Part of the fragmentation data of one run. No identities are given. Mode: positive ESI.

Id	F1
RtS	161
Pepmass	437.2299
437.2291;9999
216.9272;1750
252.9528;1416
98.9369;1126
195.0666;975
110.0372;786
234.9406;752
120.0444;674
256.9465;513
148.9843;507

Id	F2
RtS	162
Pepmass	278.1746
98.9383;9999
191.0615;4414
116.9523;4145
233.1130;2612
218.0893;2363
117.0346;2357
134.9651;2242
205.0801;2019
105.0342;1853
91.0153;1815

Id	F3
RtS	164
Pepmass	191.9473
138.0352;9999
110.0359;2766
123.0093;1966
83.0206;488
109.0037;468
111.0200;167
69.0013;166
136.0218;108

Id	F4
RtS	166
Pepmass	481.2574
481.2579;9999
129.0704;1267
155.0521;876
110.0361;858
120.0492;782
136.0445;724
195.0634;616
156.0483;463
148.9823;445
246.0845;427

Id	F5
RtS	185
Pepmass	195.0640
138.0354;9999
110.0362;2900
195.0642;2558
123.0096;1454
83.0206;850
109.0043;552
139.0382;361
154.0447;322
70.0225;221
98.0227;209

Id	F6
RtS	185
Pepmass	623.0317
540.0034;9999
623.0316;8731
477.9845;3820
558.0137;3367
393.9618;2354
475.9901;2317
455.9815;2109
415.9643;1456
331.9420;1324
413.9696;1271

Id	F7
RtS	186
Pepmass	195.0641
138.0355;9999
110.0360;2629
195.0638;2391
123.0097;1517
83.0204;742
109.0044;525
139.0386;503
150.9390;228
132.9264;222
69.0016;218

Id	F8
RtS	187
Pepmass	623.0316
540.0035;9999
623.0314;8684
477.9836;4020
558.0143;3364
393.9611;2234
475.9886;2220
455.9823;2071
415.9650;1481
413.9692;1414
331.9413;1355

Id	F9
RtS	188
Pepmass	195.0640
138.0355;9999
110.0362;2790
195.0639;2534
123.0097;1648
83.0205;845
109.0045;495
139.0385;479
154.0472;312
98.0223;249
69.0019;199

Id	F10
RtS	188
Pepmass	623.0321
540.0034;9999
623.0312;8300
477.9841;3834
558.0145;3186
393.9620;2315
475.9888;2098
455.9819;2075
413.9690;1482
415.9651;1482
331.9420;1200

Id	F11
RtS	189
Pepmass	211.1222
211.1227;9999
154.0448;8251
70.0222;7304
98.0226;6904
138.0962;5444
114.0564;5122
183.1244;3410
155.1262;1927
86.0593;1565
153.0372;1549

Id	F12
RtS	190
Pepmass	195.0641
138.0354;9999
110.0360;3059
195.0637;2744
123.0102;1744
83.0207;780
139.0385;545
109.0041;467
154.0445;270
70.0220;222
98.0230;215

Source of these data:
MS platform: impact HD
Study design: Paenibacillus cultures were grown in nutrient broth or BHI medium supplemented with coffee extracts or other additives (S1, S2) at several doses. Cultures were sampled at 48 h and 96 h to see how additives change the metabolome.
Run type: blank
Title: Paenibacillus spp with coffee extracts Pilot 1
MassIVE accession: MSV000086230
